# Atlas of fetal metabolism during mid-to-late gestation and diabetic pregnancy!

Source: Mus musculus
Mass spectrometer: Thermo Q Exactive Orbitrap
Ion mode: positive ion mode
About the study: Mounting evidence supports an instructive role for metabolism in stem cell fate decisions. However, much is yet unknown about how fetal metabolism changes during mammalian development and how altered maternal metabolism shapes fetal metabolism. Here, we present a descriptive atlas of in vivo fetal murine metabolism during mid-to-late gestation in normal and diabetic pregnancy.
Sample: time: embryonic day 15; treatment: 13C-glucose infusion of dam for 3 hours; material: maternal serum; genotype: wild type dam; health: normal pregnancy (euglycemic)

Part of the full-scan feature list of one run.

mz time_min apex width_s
144.1073 4.41 6.2e4 29
219.0965 4.41 5.5e4 41
210.0785 4.41 4.5e4 44
267.1327 4.41 4.0e4 38
411.1452 4.41 3.8e4 19
144.1246 4.41 3.6e4 32
83.0607 4.41 1.6e4 35
132.1056 4.46 2.4e5 32
342.3097 4.46 1.9e5 38
341.1552 4.46 1.8e5 16
204.0426 4.46 1.7e5 23
132.1115 4.46 1.7e5 26
239.1050 4.46 1.6e5 29
117.1385 4.46 1.2e5 22
204.1412 4.46 1.0e5 22
132.1133 4.46 9.6e4 26
455.1864 4.46 8.6e4 23
204.1631 4.46 8.5e4 29
132.0932 4.46 7.9e4 51
121.0353 4.46 6.1e4 16
370.1988 4.46 5.0e4 19
204.1379 4.46 4.6e4 25
144.0892 4.46 4.0e4 19
420.1777 4.46 4.0e4 26
419.1307 4.46 3.1e4 16
532.1272 4.46 3.1e4 44
220.0999 4.46 2.2e4 32
243.0729 4.46 2.0e4 19
140.0702 4.46 1.6e4 26
119.0893 4.51 2.1e5 10
231.0731 4.51 1.4e5 32
121.1070 4.51 1.3e5 22
121.0578 4.51 1.2e5 22
205.1198 4.51 1.1e5 29
121.0676 4.51 7.4e4 25
209.0678 4.51 6.5e4 63
121.0754 4.51 6.1e4 22
121.0850 4.51 5.8e4 38
439.1838 4.51 5.0e4 26
261.1198 4.51 4.8e4 76
508.1296 4.51 4.7e4 32
261.0868 4.51 3.9e4 19
610.1038 4.51 3.9e4 41
250.0787 4.51 3.4e4 22
320.0442 4.51 3.0e4 38
325.1420 4.51 2.6e4 35
360.0668 4.51 2.5e4 22
469.1790 4.51 2.2e4 13
194.0974 4.51 2.1e4 22
84.0810 4.51 1.8e4 19
162.0543 4.51 1.8e4 44
132.0911 4.57 1.7e5 29
122.0688 4.57 1.7e5 32
430.1525 4.57 6.8e4 35
144.0569 4.57 4.5e4 44
204.1065 4.57 4.1e4 35
445.1625 4.57 3.9e4 72
161.0915 4.57 2.7e4 41
804.6818 4.57 2.6e4 23
302.2060 4.57 1.9e4 44
221.1031 4.57 1.7e4 25
154.0831 4.57 1.7e4 19
134.1056 4.62 2.7e5 47
312.1096 4.62 1.4e5 31
87.1000 4.62 1.2e5 51
118.0968 4.62 9.2e4 31
118.0760 4.62 8.3e4 34
121.0878 4.62 7.9e4 22
85.0280 4.62 7.4e4 35
121.0763 4.62 6.2e4 32
121.0671 4.62 6.0e4 19
231.1441 4.62 5.5e4 16
241.0784 4.62 3.3e4 28
413.1392 4.62 3.2e4 47
350.1902 4.62 2.8e4 19
127.1228 4.62 2.8e4 25
222.1066 4.62 2.5e4 32
86.0880 4.62 2.5e4 38
207.1327 4.62 2.3e4 22
444.2355 4.62 2.0e4 16
359.2155 4.62 1.4e4 16
370.2319 4.68 2.5e5 51
204.1553 4.68 2.5e5 41
193.0941 4.68 1.6e5 69
102.0662 4.68 1.4e5 38
747.2680 4.68 7.6e4 47
334.0914 4.68 6.3e4 25
186.1118 4.68 6.0e4 41
204.1597 4.68 5.8e4 35
199.0899 4.68 5.5e4 35
286.1579 4.68 4.7e4 44
263.1953 4.68 4.4e4 38
120.0766 4.68 3.3e4 38
444.2682 4.68 2.7e4 50
111.0552 4.68 2.6e4 202
119.1234 4.68 2.5e4 34
86.1052 4.68 2.5e4 38
321.2001 4.68 1.7e4 13
118.0706 4.73 2.1e5 53
132.0948 4.73 1.4e5 47
132.1221 4.73 1.1e5 40
121.0368 4.73 1.0e5 28
118.0931 4.73 7.6e4 37
121.0564 4.73 6.5e4 44
204.0845 4.73 5.2e4 44
118.0662 4.73 5.0e4 19
262.1273 4.73 4.8e4 34
91.2861 4.73 3.2e4 31
107.9667 4.73 3.0e4 19
121.0538 4.73 2.4e4 32
86.0757 4.73 2.4e4 44
267.1075 4.73 2.3e4 22
86.1057 4.73 2.1e4 22
290.2673 4.73 1.9e4 44
280.1378 4.78 1.8e5 47
204.0462 4.78 1.7e5 28
150.0374 4.78 1.5e5 37
150.0632 4.78 8.8e4 28
204.1971 4.78 8.6e4 25
514.3100 4.78 7.6e4 44
192.0963 4.78 7.6e4 37
164.0912 4.78 7.3e4 60
235.1641 4.78 7.1e4 25
172.0395 4.78 6.1e4 16
319.0530 4.78 4.3e4 25
155.0444 4.78 3.6e4 40
194.0217 4.78 3.6e4 19
133.1330 4.78 3.3e4 25
193.1540 4.78 3.1e4 25
425.2986 4.78 1.9e4 32
283.1479 4.78 1.8e4 25
276.0786 4.78 1.8e4 50
118.0688 4.83 2.2e5 22
150.0087 4.83 2.0e5 22
118.1043 4.83 1.8e5 28
204.1518 4.83 1.3e5 19
338.1363 4.83 1.3e5 22
150.0515 4.83 1.3e5 28
151.0573 4.83 1.1e5 28
132.1233 4.83 9.4e4 25
212.0717 4.83 8.4e4 28
388.1881 4.83 5.0e4 34
213.0746 4.83 4.6e4 25
176.1275 4.83 4.6e4 37
190.0816 4.83 3.4e4 31
176.1387 4.83 3.4e4 28
302.1196 4.83 3.2e4 22
152.0700 4.83 3.0e4 50
323.1899 4.83 2.8e4 22
388.1546 4.83 1.7e4 15
197.0528 4.83 1.5e4 19
104.0529 4.88 2.4e5 31
361.1445 4.88 1.8e5 37
132.0806 4.88 1.7e5 34
130.0495 4.88 1.2e5 50
118.0792 4.88 1.0e5 31
227.0418 4.88 5.9e4 22
205.0841 4.88 5.8e4 41
172.0598 4.88 5.3e4 43
187.1071 4.88 5.0e4 44
151.0549 4.88 4.6e4 37
765.2227 4.88 2.6e4 34
184.0632 4.88 1.8e4 25
118.0896 4.93 2.3e5 41
150.1058 4.93 1.8e5 15
393.1751 4.93 1.5e5 25
150.0766 4.93 1.5e5 28
118.0917 4.93 1.2e5 37
213.1224 4.93 1.2e5 81
150.0641 4.93 1.0e5 25
354.1463 4.93 7.6e4 25
150.0825 4.93 5.7e4 19
235.0795 4.93 5.6e4 154
102.0550 4.93 4.2e4 59
336.1904 4.93 4.1e4 37
132.0565 4.93 3.0e4 56
131.0530 4.93 2.4e4 34
182.0805 4.93 2.3e4 28
74.0968 4.93 2.3e4 97
438.1646 4.93 2.3e4 12
189.0667 4.93 1.9e4 22
150.0392 4.99 1.5e5 28
159.0910 4.99 1.5e5 37
431.1668 4.99 1.3e5 22
170.0594 4.99 1.1e5 34
205.1722 4.99 9.7e4 25
249.0598 4.99 8.8e4 22
375.2008 4.99 8.6e4 28
205.0170 4.99 8.5e4 19
677.2092 4.99 6.4e4 49
188.0007 4.99 4.3e4 28
188.0977 4.99 4.3e4 31
205.0565 4.99 3.0e4 31
142.0645 4.99 2.5e4 22
188.0779 4.99 2.5e4 22
174.1482 4.99 2.5e4 47
74.0236 4.99 1.5e4 28
139.0495 5.04 2.6e5 9
144.0803 5.04 2.4e5 31
118.0654 5.04 9.5e4 31
